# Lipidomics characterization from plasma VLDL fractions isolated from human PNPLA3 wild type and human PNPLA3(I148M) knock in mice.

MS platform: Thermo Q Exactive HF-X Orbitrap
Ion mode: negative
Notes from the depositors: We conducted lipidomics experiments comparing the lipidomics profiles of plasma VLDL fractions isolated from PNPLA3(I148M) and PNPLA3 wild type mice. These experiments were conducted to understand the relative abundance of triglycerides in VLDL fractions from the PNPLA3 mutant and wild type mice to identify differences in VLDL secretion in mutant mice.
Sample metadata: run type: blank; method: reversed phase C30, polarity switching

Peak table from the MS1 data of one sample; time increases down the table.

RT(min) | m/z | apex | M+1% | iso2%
13.09 | 1467.9740 | 1.2e5 | - | -
13.09 | 756.9460 | 8.9e4 | - | -
13.09 | 384.0812 | 8.7e4 | - | -
13.12 | 762.6031 | 1.2e5 | - | -
13.12 | 1767.9492 | 1.1e5 | - | -
13.12 | 840.9461 | 8.8e4 | - | -
13.14 | 208.0726 | 8.7e4 | - | -
13.14 | 239.1294 | 8.3e4 | - | -
13.17 | 346.9973 | 1.1e5 | - | -
13.19 | 378.9187 | 2.5e5 | - | -
13.19 | 285.9091 | 1.0e5 | - | -
13.21 | 325.1844 | 1.3e5 | - | -
13.21 | 720.5910 | 8.4e4 | - | -
13.22 | 249.9638 | 1.3e5 | - | -
13.22 | 253.1450 | 8.5e4 | - | -
13.25 | 299.0980 | 1.2e5 | - | -
13.25 | 242.1766 | 1.2e5 | - | -
13.27 | 249.9639 | 1.5e5 | - | -
13.27 | 482.4665 | 9.5e4 | - | -
13.27 | 1534.9571 | 9.4e4 | - | -
13.27 | 486.4238 | 9.1e4 | - | -
13.27 | 399.9601 | 8.6e4 | - | -
13.28 | 294.9538 | 1.0e5 | - | -
13.30 | 222.8782 | 2.4e5 | - | -
13.30 | 225.8968 | 2.0e5 | - | -
13.30 | 303.9140 | 1.7e5 | - | -
13.30 | 219.8782 | 1.7e5 | - | -
13.30 | 249.2198 | 1.5e5 | - | -
13.30 | 250.9806 | 1.3e5 | - | -
13.30 | 840.9475 | 1.0e5 | - | -
13.31 | 248.7306 | 2.7e5 | - | -
13.31 | 688.9581 | 1.1e5 | - | -
13.31 | 658.8202 | 8.3e4 | - | -
13.33 | 468.4512 | 1.1e5 | - | -
13.33 | 582.8822 | 9.6e4 | - | -
13.33 | 200.9192 | 8.5e4 | - | -
13.34 | 248.9369 | 1.8e5 | - | -
13.34 | 551.5418 | 1.1e5 | - | -
13.34 | 1205.9599 | 9.1e4 | - | -
13.34 | 335.9927 | 8.2e4 | - | -
13.37 | 224.8502 | 1.7e5 | - | -
13.37 | 1667.9581 | 1.3e5 | - | -
13.37 | 1966.9302 | 1.1e5 | - | -
13.37 | 610.8427 | 1.1e5 | - | -
13.39 | 472.9359 | 8.9e4 | - | -
13.40 | 1467.9739 | 9.8e4 | - | -
13.42 | 1065.9941 | 1.2e5 | - | -
13.42 | 762.6023 | 9.6e4 | - | -
13.42 | 483.4243 | 9.0e4 | - | -
13.42 | 230.0415 | 8.3e4 | - | -
13.43 | 228.9055 | 2.7e5 | - | -
13.43 | 781.5476 | 1.3e5 | - | -
13.43 | 840.9463 | 1.1e5 | - | -
13.43 | 482.9577 | 1.1e5 | - | -
13.46 | 454.4356 | 1.2e5 | - | -
13.46 | 311.0480 | 8.9e4 | - | -
13.48 | 242.1765 | 1.1e5 | - | -
13.48 | 1534.9574 | 1.0e5 | - | -
13.49 | 350.8676 | 1.5e5 | - | -
13.49 | 562.8749 | 1.5e5 | - | -
13.49 | 569.5147 | 1.2e5 | - | -
13.49 | 249.1167 | 1.2e5 | - | -
13.49 | 224.8539 | 1.2e5 | - | -
13.49 | 743.5962 | 8.3e4 | - | -
13.51 | 443.1511 | 1.1e5 | - | -
13.51 | 534.9318 | 1.0e5 | - | -
13.51 | 644.9611 | 8.6e4 | - | -
13.51 | 793.6303 | 8.4e4 | - | -
13.51 | 525.4519 | 8.4e4 | - | -
13.52 | 575.1201 | 8.4e4 | - | -
13.53 | 1834.9369 | 1.3e5 | - | -
13.53 | 1333.9687 | 1.1e5 | - | -
13.53 | 634.8812 | 8.5e4 | - | -
13.53 | 456.8986 | 8.3e4 | - | -
13.55 | 401.0880 | 1.4e5 | - | -
13.55 | 362.9416 | 8.8e4 | - | -
13.56 | 369.1031 | 8.7e4 | - | -
13.58 | 642.8071 | 9.9e4 | - | -
13.58 | 638.8136 | 8.6e4 | - | -
13.58 | 384.0823 | 8.3e4 | - | -
13.61 | 250.9807 | 1.2e5 | - | -
13.61 | 526.4739 | 8.6e4 | - | -
13.61 | 303.9138 | 8.3e4 | - | -
13.62 | 249.9639 | 1.6e5 | - | -
13.62 | 249.1197 | 1.0e5 | - | -
13.62 | 236.1057 | 9.4e4 | - | -
13.64 | 288.9365 | 1.2e5 | - | -
13.64 | 346.9973 | 9.2e4 | - | -
13.64 | 1305.9542 | 8.7e4 | - | -
13.64 | 335.0516 | 8.3e4 | - | -
13.65 | 247.7955 | 1.1e5 | - | -
13.65 | 249.2204 | 1.1e5 | - | -
13.65 | 552.9423 | 1.1e5 | - | -
13.65 | 496.4828 | 9.8e4 | - | -
13.65 | 243.0606 | 9.1e4 | - | -
13.65 | 399.9603 | 9.1e4 | - | -
13.65 | 295.0361 | 9.1e4 | - | -
13.68 | 267.0679 | 9.7e4 | - | -
13.71 | 253.1449 | 8.2e4 | - | -
13.73 | 526.4740 | 1.0e5 | - | -
